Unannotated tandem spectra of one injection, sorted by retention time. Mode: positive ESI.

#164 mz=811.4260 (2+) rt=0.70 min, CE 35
666.144:0.163
680.130:0.524
681.060:0.096
722.691:0.142
723.606:0.028
727.508:0.038
736.585:1.000
737.591:0.223
788.213:0.193
789.115:0.055
793.216:0.074
794.180:0.046
801.389:0.025
802.140:0.048
994.467:0.034
1065.420:0.077
1066.486:0.041
1164.574:0.168
1165.649:0.108
1166.708:0.028
1221.637:0.079
1222.610:0.030

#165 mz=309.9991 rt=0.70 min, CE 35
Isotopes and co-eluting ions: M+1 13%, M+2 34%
175.093:0.026
177.062:0.043
180.151:0.018
202.093:0.102
203.943:0.195
208.128:0.052
209.177:0.056
210.118:0.025
211.077:0.024
218.058:0.017
225.011:0.021
239.973:0.023
242.064:0.015
244.080:0.289
245.221:0.085
246.125:0.591
247.175:0.073
267.914:0.456
281.986:1.000

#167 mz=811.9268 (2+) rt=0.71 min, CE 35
308.135:0.029
666.243:0.135
667.117:0.040
680.335:0.512
681.081:0.164
722.918:0.115
723.668:0.046
728.536:0.038
736.867:1.000
737.566:0.383
788.572:0.210
789.435:0.030
793.492:0.061
794.178:0.096
802.229:0.078
995.479:0.029
1065.574:0.034
1066.511:0.088
1164.591:0.070
1165.566:0.185
1166.601:0.073
1222.635:0.076

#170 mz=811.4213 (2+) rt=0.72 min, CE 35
308.198:0.032
665.804:0.068
666.535:0.073
680.120:0.522
680.937:0.099
722.692:0.150
736.602:1.000
737.598:0.211
788.110:0.188
789.042:0.068
793.201:0.069
793.957:0.034
801.721:0.043
994.517:0.032
995.520:0.027
1065.506:0.071
1066.526:0.042
1164.518:0.155
1165.532:0.110
1166.589:0.034
1221.646:0.078
1222.602:0.042

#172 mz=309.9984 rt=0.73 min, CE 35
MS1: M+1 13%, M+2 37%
174.906:0.025
176.999:0.061
180.227:0.027
182.139:0.012
201.955:0.095
203.991:0.201
208.111:0.055
209.076:0.063
210.016:0.034
211.082:0.036
218.098:0.015
225.110:0.018
239.981:0.018
244.142:0.280
245.105:0.066
246.055:0.554
247.034:0.086
268.051:0.469
280.952:0.029
281.996:1.000

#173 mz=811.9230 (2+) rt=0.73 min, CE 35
666.262:0.143
666.886:0.041
680.259:0.503
681.026:0.161
723.001:0.202
728.214:0.067
736.789:1.000
737.529:0.509
788.593:0.275
793.347:0.045
794.087:0.116
802.504:0.054
994.482:0.029
995.503:0.041
1065.425:0.042
1066.523:0.078
1164.713:0.108
1165.638:0.171
1166.621:0.084
1221.753:0.037
1222.605:0.081
1223.637:0.034

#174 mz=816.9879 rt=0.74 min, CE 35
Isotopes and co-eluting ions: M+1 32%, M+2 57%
242.015:0.070
244.072:0.047
344.005:0.083
345.013:0.024
345.968:0.159
347.052:0.023
348.018:0.066
437.944:0.324
439.109:0.138
439.961:1.000
440.995:0.205
441.987:0.470
443.027:0.029
456.546:0.022
457.422:0.095
531.935:0.035
532.987:0.025
534.002:0.144
534.999:0.034
536.054:0.071
619.109:0.078
621.185:0.039

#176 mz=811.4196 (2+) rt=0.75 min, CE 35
308.294:0.030
666.072:0.121
680.108:0.503
681.086:0.098
722.566:0.116
723.453:0.028
727.650:0.034
736.632:1.000
737.563:0.142
787.857:0.103
788.571:0.106
792.761:0.027
793.598:0.072
801.760:0.055
994.604:0.037
1065.527:0.071
1066.526:0.037
1164.579:0.158
1165.560:0.103
1166.614:0.033
1221.606:0.050
1222.571:0.042

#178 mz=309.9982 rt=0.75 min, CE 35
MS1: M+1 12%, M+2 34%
175.045:0.030
177.015:0.061
180.106:0.022
201.931:0.079
204.066:0.172
208.091:0.052
209.095:0.061
210.089:0.029
211.195:0.033
217.994:0.010
225.094:0.015
240.049:0.038
244.021:0.306
245.007:0.061
246.045:0.522
247.054:0.096
268.002:0.453
282.044:1.000

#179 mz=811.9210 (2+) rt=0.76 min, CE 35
666.687:0.198
680.278:0.529
681.067:0.216
722.877:0.120
723.614:0.062
727.884:0.030
736.859:1.000
737.585:0.397
788.584:0.229
789.452:0.031
793.320:0.051
794.084:0.099
802.208:0.089
994.522:0.028
995.581:0.039
1066.613:0.070
1164.632:0.087
1165.545:0.185
1166.534:0.056
1221.579:0.027
1222.633:0.085
1223.631:0.029

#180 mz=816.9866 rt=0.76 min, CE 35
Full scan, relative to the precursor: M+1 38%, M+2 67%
242.057:0.077
244.105:0.056
341.989:0.028
343.916:0.081
345.003:0.027
346.062:0.123
347.018:0.018
348.053:0.058
437.961:0.296
438.993:0.118
440.022:1.000
441.069:0.214
441.993:0.526
442.982:0.028
458.542:0.019
532.038:0.041
533.997:0.147
534.958:0.029
536.069:0.070
619.159:0.065
621.189:0.020
722.959:0.033

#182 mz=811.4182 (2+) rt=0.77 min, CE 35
666.069:0.145
667.143:0.026
680.109:0.536
681.089:0.083
722.619:0.121
723.532:0.034
727.472:0.025
728.253:0.051
736.572:1.000
737.575:0.212
788.278:0.230
793.209:0.064
794.024:0.049
801.740:0.045
994.501:0.045
1065.617:0.086
1066.588:0.054
1164.575:0.164
1165.513:0.093
1166.734:0.036
1221.627:0.060
1222.588:0.044

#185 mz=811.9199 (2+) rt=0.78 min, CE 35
666.337:0.141
667.136:0.052
680.309:0.492
681.145:0.183
722.898:0.118
723.702:0.048
728.131:0.061
736.859:1.000
737.640:0.373
788.607:0.256
793.547:0.063
794.208:0.057
802.257:0.081
995.566:0.034
1065.579:0.044
1066.558:0.067
1067.534:0.027
1164.750:0.090
1165.626:0.172
1166.691:0.063
1221.674:0.028
1222.639:0.081

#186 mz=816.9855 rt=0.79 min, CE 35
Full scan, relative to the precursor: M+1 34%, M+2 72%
242.141:0.081
244.089:0.031
344.055:0.093
345.171:0.027
346.094:0.164
348.024:0.062
437.996:0.336
438.909:0.134
439.942:1.000
441.044:0.261
442.053:0.422
443.170:0.029
455.325:0.033
457.253:0.090
458.496:0.052
459.725:0.031
532.070:0.040
533.936:0.156
535.015:0.038
536.092:0.081
619.152:0.057
621.225:0.033

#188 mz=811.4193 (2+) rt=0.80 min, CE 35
665.835:0.068
666.613:0.080
680.089:0.506
681.046:0.094
722.635:0.150
723.634:0.029
727.721:0.050
736.622:1.000
737.555:0.160
788.150:0.204
789.044:0.040
793.283:0.078
794.142:0.032
801.669:0.067
994.491:0.034
1065.506:0.073
1066.530:0.035
1164.614:0.150
1165.620:0.113
1166.661:0.034
1221.569:0.074
1222.639:0.054

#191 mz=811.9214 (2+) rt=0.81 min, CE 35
666.491:0.174
680.232:0.485
681.031:0.214
722.890:0.107
723.545:0.057
728.305:0.067
736.859:1.000
737.618:0.419
788.621:0.275
789.786:0.032
793.405:0.038
794.131:0.100
802.307:0.093
995.508:0.034
1065.454:0.039
1066.503:0.086
1067.523:0.038
1164.625:0.093
1165.613:0.182
1166.642:0.073
1222.609:0.065
1223.558:0.034

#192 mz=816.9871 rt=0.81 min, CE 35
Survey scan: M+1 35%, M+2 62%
242.115:0.068
244.182:0.047
341.918:0.024
343.960:0.082
345.026:0.021
345.990:0.174
347.955:0.056
437.967:0.292
439.023:0.102
440.008:1.000
441.029:0.176
441.999:0.457
455.312:0.022
458.846:0.024
459.804:0.029
531.882:0.024
532.936:0.024
533.960:0.119
534.994:0.038
535.954:0.070
619.153:0.061
621.206:0.032

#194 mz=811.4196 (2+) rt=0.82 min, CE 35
308.299:0.025
665.879:0.071
666.526:0.065
680.142:0.464
681.116:0.089
722.663:0.122
723.533:0.025
727.757:0.046
736.619:1.000
737.547:0.128
787.899:0.118
788.641:0.102
793.178:0.070
794.051:0.034
801.742:0.066
994.417:0.042
1065.546:0.070
1066.544:0.038
1164.593:0.145
1165.570:0.104
1221.549:0.056
1222.566:0.049

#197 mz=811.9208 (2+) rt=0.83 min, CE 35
666.227:0.147
667.063:0.041
680.228:0.496
681.078:0.290
723.132:0.179
728.104:0.042
736.815:1.000
737.442:0.380
738.100:0.116
788.534:0.282
789.686:0.043
794.074:0.079
802.192:0.111
995.513:0.035
1065.614:0.042
1066.635:0.090
1164.722:0.105
1165.645:0.180
1166.637:0.074
1221.623:0.036
1222.624:0.093
1223.651:0.047

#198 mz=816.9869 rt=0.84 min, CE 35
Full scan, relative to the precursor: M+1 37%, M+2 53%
242.043:0.073
244.095:0.054
344.074:0.097
345.317:0.043
345.982:0.154
346.984:0.028
347.956:0.069
437.978:0.335
439.194:0.179
440.056:1.000
441.041:0.227
441.961:0.473
443.100:0.035
455.488:0.023
457.514:0.100
532.075:0.043
533.995:0.104
535.016:0.057
536.113:0.088
619.071:0.057
620.155:0.028
621.180:0.029

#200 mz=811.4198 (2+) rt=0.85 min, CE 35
308.298:0.022
666.128:0.126
666.943:0.025
679.866:0.290
680.588:0.289
722.681:0.128
727.753:0.040
736.617:1.000
737.591:0.148
787.914:0.091
788.549:0.121
793.212:0.072
794.157:0.048
802.045:0.057
994.435:0.039
1065.544:0.081
1066.570:0.041
1164.549:0.160
1165.582:0.101
1166.585:0.027
1221.639:0.062
1222.607:0.046

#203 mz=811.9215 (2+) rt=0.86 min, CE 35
666.245:0.150
666.949:0.052
680.425:0.615
681.428:0.061
722.848:0.090
723.596:0.053
728.178:0.062
736.867:1.000
737.602:0.340
738.479:0.032
788.584:0.261
793.692:0.069
794.567:0.036
802.248:0.096
995.584:0.039
1065.472:0.037
1066.487:0.069
1164.698:0.105
1165.623:0.154
1166.622:0.061
1222.642:0.078
1223.692:0.031

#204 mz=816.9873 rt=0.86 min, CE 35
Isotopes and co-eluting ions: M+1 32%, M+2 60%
242.101:0.076
244.142:0.046
342.136:0.036
344.036:0.103
345.936:0.183
348.079:0.076
437.997:0.313
439.106:0.145
439.984:1.000
441.013:0.261
441.971:0.465
443.075:0.036
456.893:0.030
457.744:0.058
458.838:0.032
532.029:0.037
533.085:0.034
534.017:0.138
534.997:0.046
535.963:0.067
619.148:0.046
621.189:0.040

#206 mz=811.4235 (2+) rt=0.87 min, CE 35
308.170:0.024
666.099:0.121
679.867:0.235
680.553:0.250
722.421:0.072
723.041:0.087
727.742:0.056
736.616:1.000
737.638:0.154
788.081:0.177
789.162:0.045
793.112:0.070
794.100:0.041
801.761:0.070
994.535:0.032
1065.477:0.056
1066.710:0.045
1164.582:0.147
1165.629:0.103
1166.577:0.036
1221.621:0.064
1222.616:0.028

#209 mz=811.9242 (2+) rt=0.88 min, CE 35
665.982:0.061
666.618:0.113
680.307:0.527
681.096:0.211
723.076:0.164
727.872:0.046
728.688:0.043
736.819:1.000
737.512:0.462
788.580:0.218
789.622:0.038
793.370:0.050
793.986:0.082
794.660:0.040
802.198:0.077
995.462:0.038
1065.484:0.040
1066.482:0.074
1164.595:0.083
1165.569:0.209
1166.602:0.065
1222.667:0.078

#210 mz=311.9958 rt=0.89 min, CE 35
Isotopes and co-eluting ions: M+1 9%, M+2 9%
177.029:0.068
179.090:0.021
182.082:0.018
204.035:0.171
204.976:0.016
206.058:0.122
208.119:0.031
209.094:0.021
210.169:0.067
211.045:0.058
218.057:0.019
226.914:0.021
242.080:0.030
244.989:0.035
246.022:0.549
247.092:0.133
248.062:0.314
249.161:0.034
269.049:0.027
269.942:0.505
283.314:0.118
284.039:1.000

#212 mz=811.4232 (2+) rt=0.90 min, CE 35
308.184:0.052
666.146:0.196
680.084:0.996
681.069:0.135
722.678:0.238
727.879:0.087
736.306:1.000
736.918:0.873
737.538:0.281
788.147:0.323
789.004:0.119
793.216:0.101
794.021:0.051
801.699:0.092
994.518:0.072
1065.520:0.129
1066.581:0.099
1164.512:0.317
1165.587:0.157
1166.589:0.047
1221.598:0.139
1222.684:0.080

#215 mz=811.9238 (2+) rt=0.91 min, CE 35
308.248:0.030
666.590:0.149
680.260:0.413
681.023:0.230
723.000:0.190
728.443:0.042
736.795:1.000
737.564:0.519
788.630:0.262
793.674:0.117
794.695:0.030
802.315:0.120
994.732:0.029
995.629:0.040
1065.512:0.054
1066.504:0.106
1067.594:0.032
1164.744:0.108
1165.676:0.172
1166.745:0.068
1222.662:0.083
1223.672:0.036

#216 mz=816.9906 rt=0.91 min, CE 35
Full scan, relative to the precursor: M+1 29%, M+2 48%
242.075:0.065
243.257:0.031
244.145:0.051
342.096:0.032
343.981:0.088
344.997:0.029
345.951:0.149
348.060:0.075
437.975:0.317
439.121:0.182
439.977:1.000
440.994:0.226
442.061:0.468
443.020:0.039
459.558:0.037
531.933:0.046
533.983:0.124
535.012:0.043
535.998:0.042
619.178:0.058
621.150:0.033
723.050:0.040

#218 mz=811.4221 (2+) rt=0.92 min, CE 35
666.136:0.174
666.996:0.039
679.813:0.398
680.423:0.370
681.065:0.108
722.700:0.205
723.607:0.048
727.654:0.076
736.384:0.836
737.115:1.000
788.193:0.285
789.046:0.040
793.251:0.118
794.030:0.061
801.687:0.077
994.520:0.071
1065.511:0.111
1066.473:0.051
1164.557:0.236
1165.600:0.158
1221.696:0.096
1222.664:0.052

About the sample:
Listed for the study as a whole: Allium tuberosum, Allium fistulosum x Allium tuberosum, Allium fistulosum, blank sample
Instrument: LTQ-FT (Thermo Fisher Scientific)
Sample: cultivar: Kinumidori; organism: Allium tuberosum; tissue: leaf
Data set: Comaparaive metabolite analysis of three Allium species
